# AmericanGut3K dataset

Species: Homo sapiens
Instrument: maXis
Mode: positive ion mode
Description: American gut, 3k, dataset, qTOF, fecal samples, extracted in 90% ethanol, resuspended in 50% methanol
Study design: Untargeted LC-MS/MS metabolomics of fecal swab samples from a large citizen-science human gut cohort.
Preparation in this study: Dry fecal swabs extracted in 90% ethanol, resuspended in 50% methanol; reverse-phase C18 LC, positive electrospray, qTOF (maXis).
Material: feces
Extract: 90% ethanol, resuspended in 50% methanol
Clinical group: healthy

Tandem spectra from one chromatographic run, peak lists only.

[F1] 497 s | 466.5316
**Big peaks** 466.5358
**Mid-size peaks** 133.0885
**Small peaks** 148.1275 192.0000 210.0567 239.1500 285.0058 360.1991 413.3161 450.9620

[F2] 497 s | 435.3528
**Big peaks** 98.9835
**Mid-size peaks** 116.9948 199.0108 227.2020 228.9995 231.0146 330.8794 377.1724 406.4460 433.3010

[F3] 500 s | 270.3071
**Big peaks** 86.1051 214.0853 227.1831 251.2034 263.9162

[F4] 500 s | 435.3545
**Big peaks** 98.9841
**Mid-size peaks** 116.9954 197.0209 214.9872 233.0014 267.1735 433.3047
**Small peaks** 210.9920 247.0068 283.0915

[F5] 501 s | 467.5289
**Big peaks** 85.1036 97.0961 126.0219 139.1070 159.1204 199.1651 239.0322 267.1292 347.2416 465.2272

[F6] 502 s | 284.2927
**Big peaks** 284.2968
**Mid-size peaks** 81.0698 84.0819 97.0995 146.0994 266.2907 282.2769
**Small peaks** 153.1320 247.2372

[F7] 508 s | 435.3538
**Big peaks** 98.9839
**Mid-size peaks** 116.9941 197.0115 247.0106 267.1704 433.2990
**Small peaks** 80.9755 138.9488 214.9825 281.0801

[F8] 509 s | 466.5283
**Big peaks** 466.5318
**Small peaks** 89.0592 239.0176 256.2435 262.2537 270.2772 295.7963 359.0498 421.3460 464.3266

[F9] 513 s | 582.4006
**Big peaks** 87.0453 115.1119 133.0826 173.1526 214.1584 248.1261 311.2825 312.2929 430.1028 582.4028

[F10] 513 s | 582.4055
**Big peaks** 582.4017
**Mid-size peaks** 81.0297 99.0784 115.1109 214.1546 387.1950 579.5652 580.3907 580.4923 580.5613

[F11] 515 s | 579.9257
**Big peaks** 86.0576 115.1159 117.0876 133.0947 140.9595 173.1546 229.1461 295.2401 311.2834 522.6036

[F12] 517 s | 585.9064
**Big peaks** 227.1978 228.2022 582.8938
**Mid-size peaks** 297.2186 558.0246 567.5069 575.8455 582.4003 583.8731 585.9084

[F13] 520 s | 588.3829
**Big peaks** 227.1999 588.3865
**Mid-size peaks** 95.0799 117.0885 283.2557 310.3095 585.3594 585.9076 586.0396 586.4133

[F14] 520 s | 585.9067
**Big peaks** 227.1989 585.9097
**Mid-size peaks** 117.0535 262.9135 417.3727 520.2427 546.0048 558.0145 582.3222 582.8677

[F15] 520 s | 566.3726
**Big peaks** 227.1977 310.3082 566.3741
**Mid-size peaks** 77.9942 117.0926 203.1273 300.3054 563.5950 563.9017 564.3967

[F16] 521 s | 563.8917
**Big peaks** 227.2027 282.2746 310.3073 561.3306
**Mid-size peaks** 109.1025 199.1800 253.2677 281.2207 299.3035 309.3178

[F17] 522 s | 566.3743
**Big peaks** 227.2023 566.3747
**Mid-size peaks** 117.0908 282.2778 283.2827 300.2708 310.3079 337.3394 502.7275 564.3439

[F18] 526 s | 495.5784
**Big peaks** 98.9827 140.0656 162.9087 242.2904 327.0984 337.3395 403.3426 435.3642 492.4755 493.7165

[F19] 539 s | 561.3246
**Big peaks** 282.2807 310.3118
**Mid-size peaks** 279.2343 283.2794 299.3038 309.3256 327.3387 559.3784 561.3242
**Small peaks** 516.3227

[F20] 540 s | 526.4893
**Big peaks** 190.9024 523.6014 524.5978
**Mid-size peaks** 83.0883 168.0272 270.3081 471.3190 478.4614 508.4694 509.4664

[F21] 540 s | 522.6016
**Big peaks** 522.5996
**Mid-size peaks** 190.9030
**Small peaks** 186.1259 191.9032 199.1255 242.2908 297.2742 309.8188 358.7993 501.5292

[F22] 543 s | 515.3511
**Big peaks** 515.3472
**Mid-size peaks** 139.1121 167.0718 168.9207 190.9056 270.8491 306.8409 319.1671 513.4086 513.5098

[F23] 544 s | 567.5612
**Big peaks** 282.2805 310.3104 565.5660
**Mid-size peaks** 281.2935 283.2804 299.3053 300.3083 309.3242 311.3132 327.3344

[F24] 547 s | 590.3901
**Big peaks** 587.5490 588.5463
**Mid-size peaks** 81.0278 108.0859 117.0881 247.8347 307.1128 310.3122 587.4096 588.3705

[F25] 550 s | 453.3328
**Big peaks** 187.0357 453.3314
**Mid-size peaks** 98.9837 171.0875 173.1608 179.0697 188.0389 200.2417
**Small peaks** 90.9760 97.0990

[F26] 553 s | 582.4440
**Big peaks** 81.0299 117.0900 135.1180 186.1225 190.9026 281.2504 579.5521 580.3940 580.5587 582.4445

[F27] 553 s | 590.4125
**Big peaks** 310.3071 587.5502 588.5533
**Mid-size peaks** 81.0296 89.0582 175.1416 191.1359 313.2017 588.3809 588.8898

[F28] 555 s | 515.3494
**Big peaks** 515.3568
**Mid-size peaks** 190.9074 195.1023 313.1706 329.3093 385.3459 469.3186 475.3570 512.3831 513.3615

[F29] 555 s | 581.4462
**Big peaks** 581.4406
**Mid-size peaks** 81.0316 175.1290 195.7920 244.1539 263.2430 281.2545 579.2490 579.5651 579.8971

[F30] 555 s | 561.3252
**Big peaks** 282.2788 310.3095 559.3809 561.3244
**Mid-size peaks** 281.2919 282.2411 299.3076 309.3332 327.3363 559.5175

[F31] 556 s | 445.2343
**Big peaks** 445.2407
**Mid-size peaks** 80.9467 91.0559 143.0884 164.0858 341.1913 359.0249 399.2372 425.3120 443.3415

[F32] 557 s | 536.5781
**Big peaks** 281.2972 282.2796 283.2832
**Mid-size peaks** 134.0904 284.3032 299.3167 354.3689 361.2139 522.4941 534.5706

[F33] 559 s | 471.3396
**Big peaks** 97.0632 148.9229 231.2162 235.1275 291.2261 349.2235 457.3723 468.5449 469.1964 469.2400

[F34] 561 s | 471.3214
**Big peaks** 471.3269
**Mid-size peaks** 95.0846 297.1438 423.3491 425.3024 443.9988 468.2806 468.5356 469.0012 469.2319

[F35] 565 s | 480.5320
**Big peaks** 85.1001 87.0469 160.1221 231.1930 239.0320 243.1836 257.2682 325.3810 465.3734 478.5111

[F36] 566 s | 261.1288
**Big peaks** 261.1322
**Mid-size peaks** 105.0712 146.0610 189.0889 231.0324 246.0550 259.2768

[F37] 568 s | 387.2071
**Big peaks** 385.2570 385.3565
**Mid-size peaks** 79.0527 85.1021 97.0681 123.0762 147.1126 177.1107 207.0310 341.1897

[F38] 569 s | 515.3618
**Big peaks** 515.3595
**Mid-size peaks** 81.0317 236.2343 243.2496 270.2862 289.2976 467.3154 494.4866 513.3320 513.5062

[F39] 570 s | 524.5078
**Big peaks** 522.5964
**Mid-size peaks** 190.9007 208.9136 264.2685 506.4915 507.5022
**Small peaks** 188.9077 227.1989 283.2733 480.3232

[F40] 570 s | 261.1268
**Big peaks** 261.1300
**Mid-size peaks** 123.0412 191.0037 202.0898 229.1443 231.0247 246.9055
**Small peaks** 176.1040

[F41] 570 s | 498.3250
**Big peaks** 495.5707 496.5753
**Mid-size peaks** 87.0453 98.9799 458.3570 495.2594
**Small peaks** 171.0120 273.2457 451.7277 495.4716

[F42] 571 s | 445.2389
**Big peaks** 443.3359 445.2416
**Mid-size peaks** 107.9661 158.1531 341.2798 354.2332 399.2369 428.0915 442.3742 443.2969

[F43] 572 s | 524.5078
**Big peaks** 522.5975
**Mid-size peaks** 190.9015 264.2666 282.2775 506.4929
**Small peaks** 191.8979 265.2711 270.3178 521.3031 522.3749

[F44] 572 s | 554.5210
**Big peaks** 264.2701 554.5273
**Mid-size peaks** 190.8993 227.1926 252.2706 282.2790 283.2792 536.5159 551.3586 552.5972

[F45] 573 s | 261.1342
**Big peaks** 261.1305
**Mid-size peaks** 127.9989 134.1055 147.0680 163.0641 202.1353 231.0261

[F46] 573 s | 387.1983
**Big peaks** 387.1989
**Mid-size peaks** 123.1132 247.1632 342.1889 342.3732 385.1869 385.2514
**Small peaks** 330.8100 341.1917 371.2192

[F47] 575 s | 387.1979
**Big peaks** 385.2517 387.2007
**Mid-size peaks** 80.9508 341.1999 385.2906
**Small peaks** 190.9906 341.2472 368.2720 372.2162

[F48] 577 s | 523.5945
**Big peaks** 190.9022 523.6012
**Mid-size peaks** 117.0963 227.2127 264.2704 271.1178 295.7848 348.2617 479.3367 506.4870

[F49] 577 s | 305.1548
**Big peaks** 305.1580
**Mid-size peaks** 303.0981 303.1747
**Small peaks** 244.1650

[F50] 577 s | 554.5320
**Big peaks** 282.2800 554.5337
**Mid-size peaks** 87.0437 89.0551 134.0974 224.0676 227.1901 311.3022 327.2007 552.3387

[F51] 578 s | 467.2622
**Big peaks** 83.0893 133.0806 242.2848 267.1489 326.9550 337.1815 347.2277 407.2490 422.3675 467.2558

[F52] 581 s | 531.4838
**Big peaks** 531.4904
**Mid-size peaks** 192.9031 197.0723 252.2421 258.8734 347.3303 363.3021 507.3347 528.2569 529.8993

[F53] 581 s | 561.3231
**Big peaks** 559.3846 559.5107 561.3259
**Mid-size peaks** 282.2785 322.9760 414.0474 423.1934 513.3506 515.3125 558.5683

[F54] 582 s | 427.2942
**Big peaks** 80.9460 169.1920 178.0655 294.1336 326.7413 372.2891 379.3208 380.2779 425.2859

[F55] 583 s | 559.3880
**Big peaks** 87.0442 158.9693 178.1334 226.1162 515.3204 521.1844 556.3613 556.5307 557.3871 557.5803

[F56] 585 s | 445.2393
**Big peaks** 443.3294 445.2392
**Mid-size peaks** 131.0305 175.9043 429.2316
**Small peaks** 278.8213 306.8626 373.2738 399.2234 426.0015

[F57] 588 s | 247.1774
**Big peaks** 124.0861
**Mid-size peaks** 165.1105 247.1741
**Small peaks** 148.0886 228.9736

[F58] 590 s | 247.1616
**Big peaks** 124.0866
**Mid-size peaks** 125.0908 148.0853 165.1158 206.1454
**Small peaks** 80.0514 159.0788 166.1058

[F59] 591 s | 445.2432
**Big peaks** 443.2929 443.3375 445.2434
**Mid-size peaks** 89.0557 162.0466 216.9220 253.2552 331.1910 359.6719 399.2339

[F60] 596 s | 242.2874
**Big peaks** 242.2849
**Mid-size peaks** 85.1043
**Small peaks** 97.1015 182.1504

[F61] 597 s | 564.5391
**Big peaks** 264.2687 282.2795 561.3259 562.3278
**Mid-size peaks** 265.2700 310.3096 515.3207 516.3167 547.5328 562.5392

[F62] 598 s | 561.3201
**Big peaks** 559.3817 561.3253
**Mid-size peaks** 88.9785 264.2701 310.3095 311.1461 499.5220 546.5255 559.2611 559.5104

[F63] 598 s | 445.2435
**Big peaks** 445.2397
**Mid-size peaks** 140.0714 254.8252 399.2199 442.3000 443.2950 443.3372
**Small peaks** 334.9725 415.2131 443.5410

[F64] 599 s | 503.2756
**Big peaks** 503.2831
**Mid-size peaks** 125.0953 228.1351 445.2529 458.2812 459.2855 501.2854 501.3331 501.3758 501.5361

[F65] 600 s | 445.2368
**Big peaks** 443.2982 445.2393
**Mid-size peaks** 202.1014 341.1927 371.2256 379.0029 400.2397 401.2491 443.3345 443.3761

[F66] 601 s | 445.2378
**Big peaks** 445.2436
**Mid-size peaks** 128.0419 277.9544 399.2360 443.2993
**Small peaks** 147.0436 271.0589 389.2425 400.0778 443.2138

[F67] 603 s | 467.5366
**Big peaks** 467.5372
**Mid-size peaks** 133.0907 205.1096 239.1506 240.1429 242.2903 421.3410 425.3094 464.4832 465.2223

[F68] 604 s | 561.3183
**Big peaks** 559.3864 559.5126
**Mid-size peaks** 113.0020 227.1189 264.2790 282.2756 314.2040 515.3486 559.2661 559.4661

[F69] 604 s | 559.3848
**Big peaks** 559.3807
**Mid-size peaks** 87.0439 203.1283 451.2275 457.2915 515.3180 540.2400 556.5325 557.3657 557.4026

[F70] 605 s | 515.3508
**Big peaks** 515.3529
**Mid-size peaks** 166.0952 188.1096 190.9026 233.1721 309.1252 512.3782 512.4853
**Small peaks** 355.1939 513.3712

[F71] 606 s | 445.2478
**Big peaks** 445.2432
**Mid-size peaks** 399.2348 443.2347 443.2937 443.3323
**Small peaks** 135.1049 172.9996 179.1757 263.7961 385.2514

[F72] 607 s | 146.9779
**Big peaks** 123.9646 133.9574 146.9796
**Mid-size peaks** 121.9462 133.9329

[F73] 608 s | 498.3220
**Big peaks** 495.5711
**Mid-size peaks** 495.4923 496.5698
**Small peaks** 87.0452 91.0548 271.3275 437.2093 457.3415 494.5697 498.3229

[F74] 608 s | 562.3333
**Big peaks** 515.3157 559.3873 559.5137 560.3762 560.5314 562.3273
**Mid-size peaks** 162.0523 282.2753 471.2405 560.5840

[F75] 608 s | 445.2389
**Big peaks** 445.2425
**Mid-size peaks** 117.0941 154.0848 160.1046 399.1039 399.2188 400.2307 401.2417 443.2997 443.3264

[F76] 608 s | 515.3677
**Big peaks** 80.0003 125.0210 190.1359 198.0218 248.1782 343.2361 473.8659 513.1131 513.3393 513.4284

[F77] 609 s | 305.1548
**Big peaks** 305.1581
**Mid-size peaks** 80.9466 138.9077 167.1414 303.2071

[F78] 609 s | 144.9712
**Big peaks** 121.9650
**Mid-size peaks** 131.9592
**Small peaks** 132.9590 133.9631

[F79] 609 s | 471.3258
**Big peaks** 471.3287
**Mid-size peaks** 115.0710 189.1688 277.1790 308.7952 315.1501 351.1996 453.2666 468.5388 469.3298

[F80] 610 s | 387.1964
**Big peaks** 387.1984
**Mid-size peaks** 263.2463 311.0512 341.1944 385.2499 385.2901
**Small peaks** 236.9086 283.1747 316.3041 371.2159

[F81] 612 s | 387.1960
**Big peaks** 387.2005
**Mid-size peaks** 168.0576 318.9853 327.0104 341.1983 346.9737 371.2460 385.1929 385.2454 385.2951

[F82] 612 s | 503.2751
**Big peaks** 503.2798
**Mid-size peaks** 313.3035 333.0875 357.2057 457.2796 486.3586 500.2333 501.2809 501.3339 501.3972

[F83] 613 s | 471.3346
**Big peaks** 471.3323
**Mid-size peaks** 115.0365 118.9744 149.1019 218.9140 242.2780 468.2858 468.3518 468.5452 469.3680

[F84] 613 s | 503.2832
**Big peaks** 503.2828
**Mid-size peaks** 101.0590 168.0803 305.2621 319.2934 457.2758 459.2835 501.2966 501.3352 501.4088

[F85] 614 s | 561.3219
**Big peaks** 559.3787 559.5194 561.3266
**Mid-size peaks** 193.0225 282.2715 464.8211 515.3085 515.7237 558.5842 558.9620

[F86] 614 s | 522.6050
**Big peaks** 522.5981
**Small peaks** 85.1038 89.0540 119.0862 190.9150 218.9177 317.1870 519.3271 520.2718 520.5809

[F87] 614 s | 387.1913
**Big peaks** 341.1903 385.2538
**Mid-size peaks** 191.0875 214.0647 227.7776 259.1293 316.9867 333.2753 366.7490 385.2896

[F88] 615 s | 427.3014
**Big peaks** 90.9777 134.0166 191.1116 321.2194 367.1944
**Mid-size peaks** 175.1366 215.0646 233.1439 301.1780 425.1844

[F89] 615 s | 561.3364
**Big peaks** 559.3793 561.3322
**Mid-size peaks** 482.2887 501.2220 516.3121 559.5181
**Small peaks** 131.0692 309.3249 444.1700 517.8918

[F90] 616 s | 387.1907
**Big peaks** 341.1949 385.2498 385.2880
**Mid-size peaks** 90.9750 244.1367 259.1209 301.1003 340.3155 384.3109 384.8120

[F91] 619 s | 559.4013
**Big peaks** 87.0427 139.1463 143.1057 183.1450 222.9912 254.2812 457.2788 515.3086 556.4175 557.3936

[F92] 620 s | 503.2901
**Big peaks** 457.2791 503.2836
**Mid-size peaks** 209.0830 225.0261 293.1639 399.2401 500.3558 501.2685 501.3444 501.5308

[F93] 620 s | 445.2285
**Big peaks** 399.2358 443.3058 443.3310
**Mid-size peaks** 87.0455 90.9761 107.9488 162.9942 275.0085 399.2059 428.3404

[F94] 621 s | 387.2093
**Big peaks** 80.9442 137.0028 208.9142 341.1891 346.9858 369.2354 385.1692 385.2552 385.2872
**Mid-size peaks** 218.9180

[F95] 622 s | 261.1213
**Big peaks** 90.9759 91.9806 116.9669 175.0584 189.1257 191.9004 205.1079 219.0975 224.0417 234.1301

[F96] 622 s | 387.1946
**Big peaks** 81.0296 133.0502 168.0696 184.8853 319.2140 341.1472 341.1905 362.9574 368.2867 385.2555

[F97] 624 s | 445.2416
**Big peaks** 443.3415 445.2428
**Mid-size peaks** 225.0398 320.1655 342.2025 354.1853 390.2224 399.2376 399.8141 443.3003

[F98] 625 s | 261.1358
**Big peaks** 261.1318
**Mid-size peaks** 180.9957 205.0681 230.9444 243.8772 251.9175
**Small peaks** 116.9743 177.1574 210.8819

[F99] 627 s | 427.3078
**Big peaks** 427.3015
**Mid-size peaks** 108.9825 203.1394 205.1223 296.3298 385.2449 409.1303
**Small peaks** 135.1165 259.1320 424.3634

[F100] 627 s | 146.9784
**Big peaks** 123.9639 146.9805
**Mid-size peaks** 100.1158 133.9594

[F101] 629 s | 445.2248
**Big peaks** 399.2394 443.2962 443.3311
**Mid-size peaks** 187.0334 188.0390 263.9024 265.0432 341.1865 377.1241 387.2176

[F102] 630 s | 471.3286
**Big peaks** 471.3318
**Mid-size peaks** 267.9021 283.1776 424.8972 469.5695
**Small peaks** 235.1287 293.1553 415.0203 468.5309 468.6816
